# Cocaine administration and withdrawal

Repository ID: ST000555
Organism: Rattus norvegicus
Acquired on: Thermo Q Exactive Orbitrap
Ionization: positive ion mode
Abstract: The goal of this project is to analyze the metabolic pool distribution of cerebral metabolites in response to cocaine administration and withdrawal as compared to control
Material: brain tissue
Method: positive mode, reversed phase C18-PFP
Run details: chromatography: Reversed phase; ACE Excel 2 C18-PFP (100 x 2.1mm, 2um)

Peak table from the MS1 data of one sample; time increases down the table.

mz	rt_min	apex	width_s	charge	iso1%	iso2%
278.1	4.14	4.1e4	3	-	-	-
429.4	4.14	3.9e4	2	-	-	-
331.2	4.14	3.9e4	6	-	-	-
888.1	4.14	3.9e4	5	-	-	-
993.0	4.14	3.4e4	2	1	82	-
228.1	4.14	3.3e4	10	-	-	-
911.6	4.14	3.3e4	3	1	86	-
430.4	4.14	3.2e4	2	-	-	-
899.9	4.14	2.9e4	3	-	-	-
626.4	4.14	2.7e4	3	-	-	-
796.2	4.14	2.7e4	2	-	-	-
879.2	4.15	1.0e5	3	-	-	-
879.9	4.15	1.0e5	2	-	-	-
894.3	4.15	8.2e4	3	-	-	-
852.5	4.15	4.6e4	6	-	-	-
923.4	4.15	4.5e4	3	-	-	-
174.2	4.15	4.0e4	60	-	-	-
891.3	4.15	3.7e4	3	1	74	-
820.2	4.15	3.2e4	3	-	-	-
818.0	4.15	3.1e4	3	-	-	-
844.1	4.15	2.8e4	3	-	-	-
818.7	4.15	2.8e4	4	-	-	-
988.6	4.15	2.6e4	3	-	-	-
933.3	4.15	3.8e4	2	-	-	-
994.6	4.15	3.6e4	5	-	-	-
794.4	4.15	3.5e4	3	-	-	-
845.0	4.15	3.3e4	3	-	-	-
426.3	4.16	1.1e5	3	1	24	12
735.7	4.16	3.9e4	3	1	37	-
729.9	4.16	3.1e4	4	-	-	-
843.3	4.16	2.7e4	3	-	-	-
665.5	4.17	1.0e5	2	-	-	-
432.6	4.17	6.2e4	3	-	-	-
451.4	4.17	6.2e4	2	-	-	-
657.1	4.17	4.8e4	2	1	42	20
444.2	4.17	4.1e4	2	-	-	-
666.1	4.17	3.8e4	3	-	-	-
963.4	4.17	3.1e4	5	1	66	-
445.1	4.17	2.8e4	3	-	-	-
668.1	4.17	2.5e4	4	-	-	-
810.7	4.18	7.9e4	2	-	-	-
346.3	4.18	5.7e4	3	-	-	-
438.4	4.18	4.0e4	3	-	-	-
452.1	4.18	3.7e4	3	-	-	-
347.3	4.18	3.5e4	2	-	-	-
863.1	4.18	2.8e4	6	-	-	-
346.2	4.18	6.1e4	3	-	-	-
316.1	4.18	5.6e4	2	1	29	-
942.6	4.18	5.3e4	6	1	52	-
188.1	4.18	4.5e4	60	-	-	-
971.7	4.18	3.6e4	3	-	-	-
995.3	4.18	2.7e4	3	-	-	-
97.9	4.19	7.7e4	63	-	-	-
298.2	4.19	6.0e4	2	-	-	-
996.2	4.19	5.9e4	2	-	-	-
995.8	4.19	5.4e4	4	-	-	-
453.1	4.19	5.1e4	3	-	-	-
315.1	4.19	4.6e4	2	-	-	-
299.2	4.19	4.5e4	2	-	-	-
943.1	4.19	4.2e4	3	-	-	-
314.4	4.19	4.0e4	2	-	-	-
465.2	4.19	3.8e4	3	-	-	-
679.1	4.19	3.5e4	3	-	-	-
836.6	4.19	2.6e4	7	1	58	-
687.5	4.20	1.1e5	2	-	-	-
813.4	4.20	8.3e4	3	1	31	-
466.1	4.20	5.8e4	2	-	-	-
823.5	4.20	4.1e4	3	-	-	-
826.7	4.20	4.0e4	3	-	-	-
885.2	4.20	3.8e4	4	-	-	-
827.6	4.20	3.7e4	3	-	-	-
889.8	4.20	3.5e4	4	-	-	-
806.4	4.20	1.0e5	3	-	-	-
458.6	4.20	5.3e4	2	-	-	-
821.1	4.20	4.6e4	3	-	-	-
945.4	4.20	4.5e4	4	-	-	-
887.2	4.20	4.1e4	4	-	-	-
459.7	4.20	4.0e4	2	1	50	-
876.5	4.20	3.5e4	7	-	-	-
819.3	4.20	3.3e4	2	-	-	-
790.3	4.20	3.3e4	3	-	-	-
942.3	4.20	2.7e4	3	-	-	-
224.2	4.21	5.6e4	3	-	-	-
784.1	4.21	4.7e4	2	-	-	-
789.7	4.21	4.5e4	3	-	-	-
479.7	4.21	4.0e4	3	-	-	-
847.6	4.21	4.0e4	4	-	-	-
461.7	4.21	2.5e4	2	-	-	-
864.6	4.22	1.3e5	2	1	55	-
480.8	4.22	6.2e4	2	-	-	-
872.3	4.22	5.8e4	3	-	-	-
949.3	4.22	5.5e4	3	1	77	-
950.9	4.22	4.3e4	4	-	-	-
947.1	4.22	4.1e4	5	1	67	-
936.8	4.22	4.1e4	4	-	-	-
474.3	4.22	3.8e4	2	-	-	-
936.0	4.22	3.4e4	4	-	-	-
962.1	4.22	3.0e4	2	-	-	-
715.4	4.22	2.6e4	3	1	61	-
938.5	4.23	1.2e5	2	1	60	-
953.9	4.23	7.6e4	3	-	-	-
709.3	4.23	7.2e4	2	-	-	-
462.0	4.23	6.6e4	3	-	-	-
950.6	4.23	6.6e4	4	1	73	-
467.7	4.23	6.2e4	2	-	-	-
473.5	4.23	5.3e4	2	-	-	-
886.1	4.23	4.0e4	4	-	-	-
712.7	4.23	2.9e4	4	1	62	-
991.4	4.23	2.8e4	4	-	-	-
286.2	4.24	9.7e4	2	-	-	-
287.2	4.24	4.9e4	3	-	-	-
953.0	4.24	4.7e4	2	-	-	-
294.3	4.24	4.7e4	2	-	-	-
846.3	4.24	4.3e4	3	-	-	-
917.7	4.24	3.3e4	2	-	-	-
845.9	4.24	5.0e4	2	-	-	-
954.5	4.24	4.8e4	5	1	72	-
330.2	4.24	3.3e4	3	-	-	-
732.3	4.24	3.2e4	3	-	-	-
303.1	4.24	3.1e4	3	-	-	-
285.2	4.24	2.7e4	8	-	-	-
731.6	4.25	1.1e5	1	1	24	-
495.4	4.25	7.9e4	2	-	-	-
488.1	4.25	7.2e4	2	-	-	-
476.6	4.25	5.2e4	2	1	42	-
482.3	4.25	5.2e4	2	1	46	-
489.1	4.25	5.1e4	2	1	48	-
390.1	4.25	3.3e4	2	-	-	-
868.7	4.25	2.8e4	4	-	-	-
391.0	4.25	2.6e4	3	-	-	-
491.0	4.26	5.0e4	3	1	40	-
754.1	4.26	3.9e4	3	-	-	-
493.3	4.26	3.0e4	9	-	-	-
510.2	4.27	8.5e4	3	1	30	-
502.8	4.27	8.2e4	1	1	50	-
497.2	4.27	7.8e4	2	-	-	-
891.1	4.27	7.0e4	2	-	-	-
491.4	4.27	6.6e4	3	1	30	-
789.5	4.27	3.0e4	2	-	-	-
921.8	4.27	2.7e4	2	-	-	-
920.0	4.27	2.6e4	3	-	-	-
891.6	4.28	4.4e4	3	-	-	-
505.5	4.28	2.5e4	4	-	-	-
524.9	4.29	9.9e4	1	-	-	-
517.4	4.29	9.0e4	2	-	-	-
506.0	4.29	8.6e4	2	1	20	-
511.8	4.29	7.9e4	3	1	22	-
95.2	4.29	7.2e4	8	-	-	-
980.1	4.29	4.0e4	4	-	-	-
985.3	4.29	3.6e4	3	1	61	-
993.6	4.29	3.0e4	2	-	-	-
992.8	4.29	2.7e4	2	-	-	-
971.5	4.30	6.5e4	3	-	-	-
518.5	4.30	5.5e4	3	-	-	-
988.8	4.30	5.0e4	2	1	44	-
981.7	4.30	4.9e4	3	-	-	-
974.5	4.30	4.8e4	3	-	-	-
987.9	4.30	4.7e4	3	-	-	-
987.2	4.30	4.2e4	3	-	-	-
775.1	4.30	2.9e4	3	-	-	-
977.7	4.31	7.4e4	4	-	-	-
323.4	4.31	2.8e4	4	-	-	-
532.2	4.32	1.0e5	2	1	45	-
526.4	4.32	8.4e4	2	-	-	-
520.7	4.32	7.8e4	2	1	23	-
307.2	4.32	7.2e4	2	1	34	-
539.3	4.32	7.0e4	2	-	-	-
797.7	4.32	6.4e4	2	1	21	14
324.0	4.32	5.6e4	2	1	32	26
240.1	4.32	3.2e4	3	-	-	-
329.3	4.32	3.0e4	6	-	-	-
282.2	4.32	2.6e4	4	-	-	-
533.1	4.32	5.9e4	3	-	-	-
206.9	4.32	5.5e4	41	-	-	-
178.1	4.32	2.7e4	7	-	-	-
537.4	4.33	4.6e4	2	-	-	-
536.0	4.33	3.5e4	3	-	-	-
824.6	4.33	3.3e4	3	-	-	-
820.1	4.33	2.6e4	4	-	-	-
546.8	4.34	8.1e4	2	-	-	-
541.0	4.34	7.9e4	2	1	25	-
394.3	4.34	6.5e4	2	1	28	-
554.0	4.34	6.4e4	2	-	-	-
547.7	4.34	5.8e4	2	-	-	-
962.2	4.34	4.0e4	2	-	-	-
819.4	4.34	3.0e4	3	-	-	-
549.5	4.34	2.8e4	2	1	37	-
953.9	4.34	1.1e5	2	1	25	-
865.3	4.34	7.9e4	4	-	-	-
993.9	4.34	7.0e4	2	-	-	-
535.3	4.34	6.2e4	2	-	-	-
916.6	4.34	5.7e4	3	-	-	-
938.3	4.34	3.7e4	3	-	-	-
380.3	4.34	2.8e4	3	-	-	-
958.3	4.34	2.5e4	4	-	-	-
550.1	4.35	7.8e4	1	1	18	-
969.6	4.35	3.9e4	2	1	74	-
959.5	4.35	3.9e4	3	-	-	-
886.6	4.35	2.6e4	2	-	-	-
568.9	4.36	1.0e5	2	-	-	-
